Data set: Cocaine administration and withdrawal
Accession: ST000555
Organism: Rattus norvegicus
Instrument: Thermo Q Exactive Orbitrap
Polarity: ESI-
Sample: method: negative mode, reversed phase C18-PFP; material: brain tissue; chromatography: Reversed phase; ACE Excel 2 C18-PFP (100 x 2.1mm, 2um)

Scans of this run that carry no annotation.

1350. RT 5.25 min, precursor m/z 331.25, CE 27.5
"313.31","100"  "314.29","18"  "331.27","3"

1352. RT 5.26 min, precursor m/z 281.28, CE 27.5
"80.92","2"  "83.09","3"  "96.89","5"  "110.96","7"  "144.84","3"  "177.06","6"  "191.28","4"  "195.00","5"  "196.06","2"  "223.26","4"  "236.70","15"  "237.51","12"  "238.49","3"  "239.30","7"  "247.95","2"  "251.26","3"  "253.09","3"  "261.26","22"  "263.28","100"  "264.29","13"  "267.33","2"  "281.30","86"

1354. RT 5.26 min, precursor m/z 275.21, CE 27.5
"177.15","11"  "231.29","100"  "257.20","5"

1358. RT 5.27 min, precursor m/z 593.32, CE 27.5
"223.07","25"  "240.96","59"  "277.12","36"  "278.20","5"  "315.04","100"  "316.14","7"  "333.20","16"  "413.15","7"  "549.40","2"

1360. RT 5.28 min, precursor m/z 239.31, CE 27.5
"126.85","1"  "194.92","1"  "221.10","18"  "222.25","3"  "239.17","100"

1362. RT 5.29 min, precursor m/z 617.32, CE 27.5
"203.18","3"  "223.01","8"  "241.04","43"  "242.02","2"  "257.24","30"  "258.24","4"  "301.24","90"  "302.26","16"  "315.01","74"  "316.18","7"  "333.12","4"  "437.18","100"  "438.26","21"  "455.19","3"

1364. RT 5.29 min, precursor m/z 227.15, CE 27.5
"209.26","3"  "227.13","100"

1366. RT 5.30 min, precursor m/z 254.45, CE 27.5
"176.60","2"  "197.02","2"  "205.57","4"  "211.03","3"  "233.33","4"  "234.29","33"  "235.26","11"  "238.05","71"  "239.01","10"  "240.12","2"  "254.40","100"

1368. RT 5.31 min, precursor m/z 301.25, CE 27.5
"203.30","5"  "257.27","100"  "283.14","4"

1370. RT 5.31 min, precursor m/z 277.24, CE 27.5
"179.12","5"  "205.10","3"  "233.21","100"  "234.27","9"  "257.31","5"  "259.07","33"  "260.28","6"  "261.30","2"  "275.30","4"

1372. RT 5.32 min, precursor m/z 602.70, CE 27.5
"203.21","3"  "257.21","31"  "258.36","4"  "275.29","3"  "277.17","97"  "278.27","12"  "301.24","100"  "302.32","19"  "433.20","2"  "500.69","4"  "515.35","3"  "527.44","5"  "543.22","2"  "544.43","4"  "557.22","3"  "558.35","2"  "583.52","3"  "585.45","2"

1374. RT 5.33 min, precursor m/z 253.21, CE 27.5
"81.11","1"  "83.08","1"  "96.94","1"  "109.00","1"  "195.14","1"  "213.16","1"  "235.10","12"  "236.26","4"  "253.18","100"

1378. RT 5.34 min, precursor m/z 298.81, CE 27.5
"88.07","3"  "169.02","4"  "183.53","17"  "185.15","4"  "197.28","4"  "197.90","3"  "198.81","3"  "213.29","6"  "223.36","3"  "225.42","4"  "228.58","5"  "229.25","2"  "241.07","2"  "242.29","4"  "253.26","100"  "254.23","3"  "255.23","6"  "261.11","2"  "263.33","3"  "267.36","6"  "278.83","3"  "280.15","28"  "281.27","69"  "282.16","4"  "282.96","18"  "284.10","11"  "295.33","6"

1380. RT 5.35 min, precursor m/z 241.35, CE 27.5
"223.19","7"  "241.23","100"

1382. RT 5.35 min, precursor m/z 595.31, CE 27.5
"222.97","3"  "241.05","41"  "242.07","2"  "279.20","100"  "280.27","17"  "314.99","48"  "316.13","3"  "333.13","2"  "415.24","73"  "416.29","10"

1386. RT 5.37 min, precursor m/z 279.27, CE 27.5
"259.18","4"  "261.14","100"  "262.24","14"

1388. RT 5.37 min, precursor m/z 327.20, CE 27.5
"191.11","11"  "229.24","2"  "249.25","2"  "283.22","100"

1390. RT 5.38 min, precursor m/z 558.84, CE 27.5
"427.44","100"  "428.48","4"

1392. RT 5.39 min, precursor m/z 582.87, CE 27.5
"279.24","100"  "280.30","14"

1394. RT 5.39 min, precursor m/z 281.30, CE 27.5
"127.14","2"  "168.17","2"  "170.06","3"  "244.28","3"  "260.26","4"  "262.25","100"  "263.14","8"

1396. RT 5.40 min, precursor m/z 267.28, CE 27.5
"96.85","4"  "142.27","2"  "183.40","2"  "223.23","3"  "231.16","2"  "232.33","5"  "247.20","3"  "249.13","85"  "267.27","100"

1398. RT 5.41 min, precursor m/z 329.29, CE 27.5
"231.08","7"  "251.26","3"  "285.21","100"  "286.26","11"  "311.27","5"

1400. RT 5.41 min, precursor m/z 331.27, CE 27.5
"232.16","6"  "252.23","2"  "285.41","10"  "286.25","100"  "287.34","10"  "312.50","9"  "313.33","83"  "314.32","18"  "331.26","5"

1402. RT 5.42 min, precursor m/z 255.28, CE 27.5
"237.34","15"  "238.32","3"  "255.22","100"

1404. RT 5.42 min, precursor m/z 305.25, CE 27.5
"205.38","3"  "207.22","6"  "219.25","2"  "261.34","100"  "262.30","7"  "285.19","8"  "287.33","29"  "288.30","6"  "303.36","4"

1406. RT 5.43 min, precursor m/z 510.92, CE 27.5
"152.93","7"  "176.73","7"  "219.24","10"  "227.23","100"  "255.34","9"  "267.81","7"  "272.51","9"  "278.32","7"  "281.27","97"  "282.40","86"  "283.30","75"  "284.12","27"  "293.28","8"  "308.38","22"  "309.35","19"  "324.12","9"  "390.46","30"  "419.20","16"  "423.12","20"  "424.34","26"  "431.25","10"  "441.37","10"  "449.14","12"  "453.62","17"  "454.37","14"  "462.50","20"  "463.59","18"  "465.36","23"  "478.39","58"  "479.29","27"  "480.11","8"  "485.31","9"  "491.86","17"  "493.41","12"  "496.24","34"  "497.45","19"

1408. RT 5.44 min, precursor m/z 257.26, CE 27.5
"238.29","87"  "239.25","7"  "257.28","100"

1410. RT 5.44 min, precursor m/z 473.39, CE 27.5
"205.13","65"  "206.09","9"  "267.11","16"  "268.28","3"  "401.27","3"  "416.39","2"  "417.30","2"  "443.26","11"  "444.26","4"  "457.30","77"  "458.35","62"  "459.35","12"  "473.34","100"

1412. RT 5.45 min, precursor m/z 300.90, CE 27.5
"114.07","13"  "170.35","14"  "177.18","56"  "189.01","30"  "190.94","45"  "201.12","40"  "203.20","41"  "205.12","36"  "215.23","45"  "219.19","23"  "227.47","21"  "230.25","48"  "231.21","69"  "242.35","13"  "243.34","29"  "245.03","20"  "251.26","49"  "252.12","28"  "253.22","100"  "254.32","92"  "257.28","67"  "258.14","18"  "270.32","12"  "271.28","12"  "273.06","33"  "282.19","59"  "283.35","89"  "284.46","15"  "285.27","30"  "286.30","28"  "295.20","27"  "296.69","49"  "297.35","71"  "298.36","84"  "299.07","39"  "301.28","20"

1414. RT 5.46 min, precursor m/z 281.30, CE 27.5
"111.02","1"  "245.37","4"  "263.18","58"  "264.27","14"  "281.23","100"

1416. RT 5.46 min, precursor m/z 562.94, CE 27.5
"282.40","19"  "296.22","5"  "297.42","7"  "301.23","8"  "301.95","11"  "309.30","12"  "325.54","25"  "337.43","11"  "427.32","18"  "428.63","41"  "429.45","100"  "430.48","87"  "431.65","5"  "444.44","5"  "449.23","15"  "463.33","19"  "471.31","8"  "473.09","18"  "478.20","9"  "501.57","12"  "518.25","8"  "518.87","11"  "519.59","42"  "520.50","22"  "521.25","12"  "531.20","33"  "532.05","7"  "533.58","9"  "535.58","17"  "536.60","19"  "543.63","11"  "545.71","83"  "546.54","21"  "548.17","14"  "548.80","8"  "549.54","7"

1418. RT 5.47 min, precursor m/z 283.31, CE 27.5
"97.18","3"  "97.84","5"  "111.91","8"  "183.14","2"  "226.38","8"  "253.88","3"  "263.25","3"  "264.32","100"  "265.23","23"  "266.33","4"  "283.20","24"

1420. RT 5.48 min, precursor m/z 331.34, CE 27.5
"287.35","11"  "313.33","100"  "314.31","25"  "331.32","5"

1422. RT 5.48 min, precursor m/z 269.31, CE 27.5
"226.53","5"  "251.07","53"  "252.48","10"  "253.90","4"  "269.34","100"

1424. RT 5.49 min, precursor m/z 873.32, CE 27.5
"407.24","2"  "726.62","24"  "741.61","100"  "752.68","3"  "811.69","7"  "812.83","3"

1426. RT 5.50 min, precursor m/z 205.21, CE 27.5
"189.14","5"  "190.15","1"  "205.15","100"

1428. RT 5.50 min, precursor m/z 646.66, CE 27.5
"237.19","8"  "261.37","4"  "263.20","26"  "264.23","2"  "347.34","13"  "348.49","3"  "349.42","2"  "364.45","39"  "365.41","65"  "366.44","17"  "367.44","10"  "390.45","100"  "391.47","32"  "392.42","22"  "393.41","4"  "406.48","22"  "407.43","3"  "408.49","3"  "598.71","17"  "599.79","7"  "614.71","41"  "615.73","14"  "616.69","98"  "617.75","39"  "627.61","70"  "628.65","46"  "629.68","22"

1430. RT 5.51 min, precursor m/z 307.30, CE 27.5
"233.11","3"  "263.08","3"  "271.32","4"  "275.13","2"  "287.17","3"  "288.27","2"  "289.22","100"  "290.31","15"

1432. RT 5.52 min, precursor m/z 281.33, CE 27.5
"178.73","3"  "236.32","2"  "237.31","4"  "248.23","4"  "251.12","6"  "263.28","100"  "264.24","24"  "281.27","38"

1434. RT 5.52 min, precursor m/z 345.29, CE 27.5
"313.27","100"  "314.39","21"  "327.17","6"  "331.29","5"
